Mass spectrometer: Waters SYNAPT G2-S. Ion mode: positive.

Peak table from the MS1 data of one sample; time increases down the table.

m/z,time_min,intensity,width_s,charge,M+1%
209.924,2.37,3.0e2,6,-,-
182.957,2.37,2.1e2,7,-,-
116.970,2.37,1.9e2,6,-,-
272.880,2.37,1.4e2,6,-,-
179.058,2.37,1.2e2,6,-,-
182.130,2.37,9.9e1,2,-,-
187.120,2.37,8.1e1,5,-,-
102.006,2.38,3.2e2,7,-,-
223.903,2.38,2.8e2,5,-,-
200.141,2.38,2.8e2,6,-,-
172.128,2.38,2.2e2,3,-,-
78.978,2.38,1.6e2,1,-,-
280.872,2.38,1.2e2,2,-,-
222.956,2.38,7.8e1,6,-,-
142.958,2.38,2.2e2,2,-,-
136.916,2.39,2.6e2,9,-,-
140.960,2.39,2.5e2,2,-,-
141.977,2.39,2.2e2,14,-,-
124.952,2.39,1.2e2,3,-,-
92.993,2.39,1.1e2,12,-,-
130.002,2.40,1.5e2,7,-,-
174.145,2.41,2.4e2,4,-,-
191.914,2.41,1.6e2,4,-,-
92.960,2.41,1.3e2,2,-,-
280.875,2.41,1.1e2,9,-,-
99.962,2.41,2.9e2,2,-,-
138.966,2.41,2.4e2,6,-,-
199.177,2.41,2.1e2,9,-,-
214.916,2.41,2.1e2,3,-,-
127.950,2.41,1.2e2,8,-,-
194.935,2.41,9.6e1,5,-,-
115.000,2.41,8.6e1,5,-,-
194.003,2.41,8.0e1,3,-,-
218.926,2.41,7.7e1,4,-,-
241.882,2.42,2.0e2,8,-,-
141.929,2.42,1.5e2,20,-,-
120.004,2.42,1.2e2,25,-,-
170.922,2.42,6.8e1,5,-,-
173.074,2.43,2.7e2,5,-,-
209.978,2.43,1.7e2,12,-,-
170.091,2.43,1.6e2,5,-,-
140.062,2.43,1.1e2,5,-,-
226.156,2.43,1.0e2,4,-,-
220.934,2.43,9.6e1,4,-,-
134.022,2.43,9.6e1,5,-,-
161.091,2.44,2.1e2,17,-,-
143.951,2.44,8.5e1,5,-,-
313.330,2.44,6.1e1,4,-,-
138.958,2.45,1.5e2,4,-,-
284.295,2.45,1.2e2,5,-,-
293.109,2.45,8.7e1,4,-,-
213.885,2.46,1.2e2,5,-,-
317.052,2.46,1.1e2,7,-,-
144.985,2.46,8.8e1,7,-,-
140.988,2.46,8.5e1,5,-,-
194.114,2.47,3.6e2,4,-,-
111.961,2.47,3.2e2,2,-,-
94.955,2.47,1.2e2,3,-,-
178.904,2.47,9.5e1,5,-,-
214.914,2.48,1.6e2,6,-,-
194.950,2.48,1.1e2,6,-,-
116.969,2.49,2.6e2,9,-,-
104.002,2.49,3.2e2,13,-,-
127.973,2.49,3.0e2,9,-,-
209.924,2.49,2.8e2,8,-,-
138.983,2.49,1.5e2,9,-,-
163.033,2.49,1.2e2,2,-,-
139.982,2.51,4.3e2,12,-,-
156.037,2.51,3.3e2,6,-,-
429.249,2.51,1.6e2,4,-,-
177.943,2.51,1.4e2,7,-,-
133.921,2.51,1.3e2,6,-,-
199.144,2.51,1.4e2,6,-,-
187.122,2.51,1.2e2,8,-,-
301.076,2.56,3.8e2,15,-,-
140.996,2.56,2.6e2,9,-,-
197.126,2.56,2.0e2,7,-,-
250.956,2.56,1.3e2,5,-,-
116.023,2.56,1.2e2,7,-,-
94.959,2.57,1.3e2,8,-,-
193.927,2.57,2.1e2,11,-,-
184.881,2.57,2.0e2,7,-,-
86.946,2.57,1.6e2,18,-,-
78.978,2.57,1.1e2,9,-,-
145.949,2.57,8.8e1,7,-,-
118.078,2.57,7.4e1,2,-,-
218.926,2.58,1.0e2,8,-,-
202.891,2.58,1.0e2,4,-,-
179.058,2.58,8.9e1,1,-,-
95.966,2.59,3.0e2,11,-,-
219.052,2.59,1.7e2,6,-,-
176.979,2.59,1.3e2,17,-,-
134.938,2.59,2.3e2,6,-,-
100.925,2.59,1.9e2,9,-,-
152.975,2.59,1.8e2,6,-,-
219.932,2.59,1.7e2,5,-,-
115.972,2.59,8.7e1,6,-,-
192.944,2.60,2.3e2,15,-,-
166.955,2.60,2.0e2,3,-,-
229.137,2.60,1.8e2,4,-,-
190.935,2.60,9.5e1,6,-,-
161.010,2.61,1.7e2,3,-,-
240.883,2.61,1.3e2,3,-,-
195.999,2.61,8.8e1,4,-,-
168.009,2.61,8.3e1,6,-,-
186.999,2.61,8.3e1,3,-,-
199.179,2.61,7.3e1,4,-,-
200.142,2.62,3.0e2,7,-,-
413.273,2.62,2.3e2,4,-,-
172.130,2.62,1.3e2,4,-,-
130.001,2.62,1.0e2,3,-,-
194.114,2.62,2.5e2,4,-,-
136.916,2.62,2.2e2,13,-,-
142.961,2.62,1.4e2,12,-,-
190.929,2.62,1.3e2,10,-,-
223.903,2.63,1.5e2,4,-,-
177.945,2.63,1.4e2,4,-,-
236.939,2.63,8.7e1,6,-,-
247.891,2.64,1.6e2,6,-,-
280.872,2.64,1.4e2,9,-,-
139.957,2.64,2.7e2,4,-,-
143.954,2.64,1.1e2,4,-,-
96.965,2.64,9.5e1,13,-,-
150.908,2.64,9.1e1,6,-,-
90.970,2.64,7.8e1,6,-,-
199.144,2.66,1.3e2,6,-,-
110.002,2.66,1.2e2,25,-,-
98.966,2.66,1.1e2,3,-,-
134.936,2.67,3.1e2,13,-,-
192.935,2.67,2.4e2,5,-,-
258.889,2.67,1.7e2,10,-,-
180.944,2.67,1.7e2,5,-,-
178.904,2.67,1.4e2,9,-,-
166.952,2.67,1.3e2,11,-,-
86.012,2.67,1.0e2,4,-,-
187.123,2.68,1.5e2,13,-,-
272.878,2.68,1.3e2,5,-,-
384.270,2.68,8.1e1,4,-,-
149.018,2.69,2.6e2,8,-,-
158.968,2.69,1.4e2,5,-,-
191.915,2.69,9.3e1,9,-,-
141.929,2.69,9.3e1,6,-,-
184.988,2.69,3.2e2,3,-,-
312.328,2.69,2.6e2,4,-,-
154.978,2.69,1.8e2,13,-,-
201.883,2.69,1.6e2,15,-,-
135.075,2.69,1.6e2,6,-,-
170.112,2.69,1.2e2,12,-,-
138.957,2.69,1.1e2,12,-,-
177.121,2.69,9.0e1,8,-,-
114.961,2.70,3.0e2,7,-,-
296.906,2.70,2.0e2,3,-,-
200.139,2.70,1.9e2,8,-,-
284.236,2.70,1.8e2,5,-,-
241.881,2.70,1.5e2,6,-,-
130.960,2.70,1.2e2,7,-,-
171.144,2.71,3.6e2,3,-,-
194.113,2.71,3.1e2,8,-,-
98.963,2.71,1.9e2,12,-,-
223.906,2.71,1.8e2,9,-,-
99.962,2.71,1.6e2,3,-,-
281.101,2.71,1.4e2,18,-,-
91.048,2.71,8.5e1,10,-,-
160.959,2.71,7.9e1,5,-,-
138.965,2.73,2.2e2,6,-,-
127.973,2.73,3.8e2,9,-,-
102.006,2.73,3.0e2,9,-,-
197.125,2.73,2.3e2,12,-,-
136.925,2.73,2.3e2,21,-,-
172.971,2.73,1.7e2,6,-,-
268.909,2.77,2.4e2,12,-,-
173.074,2.77,2.3e2,13,-,-
192.145,2.77,1.9e2,4,-,-
114.978,2.77,1.1e2,8,-,-
176.983,2.77,8.7e1,8,-,-
95.968,2.78,1.5e2,9,-,-
145.029,2.78,1.1e2,8,-,-
230.887,2.78,3.3e2,3,-,-
183.108,2.78,2.3e2,7,-,-
177.124,2.78,1.9e2,10,-,-
391.265,2.78,1.3e2,9,-,-
179.058,2.78,1.1e2,11,-,-
88.007,2.78,9.7e1,4,-,-
136.926,2.80,1.5e2,10,-,-
413.274,2.80,1.4e2,10,-,-
174.145,2.80,1.3e2,4,-,-
272.880,2.80,1.3e2,8,-,-
172.129,2.80,1.2e2,7,-,-
317.051,2.80,7.2e1,5,-,-
131.924,2.81,3.0e2,9,-,-
100.951,2.81,1.8e2,4,-,-
138.961,2.81,9.6e1,8,-,-
162.931,2.83,1.4e2,3,-,-
140.997,2.83,2.4e2,4,-,-
99.962,2.83,1.5e2,7,-,-
218.151,2.83,7.9e1,7,-,-
141.979,2.84,2.5e2,3,-,-
98.967,2.84,1.3e2,6,-,-
250.951,2.84,7.7e1,3,-,-
182.958,2.85,3.7e2,6,-,-
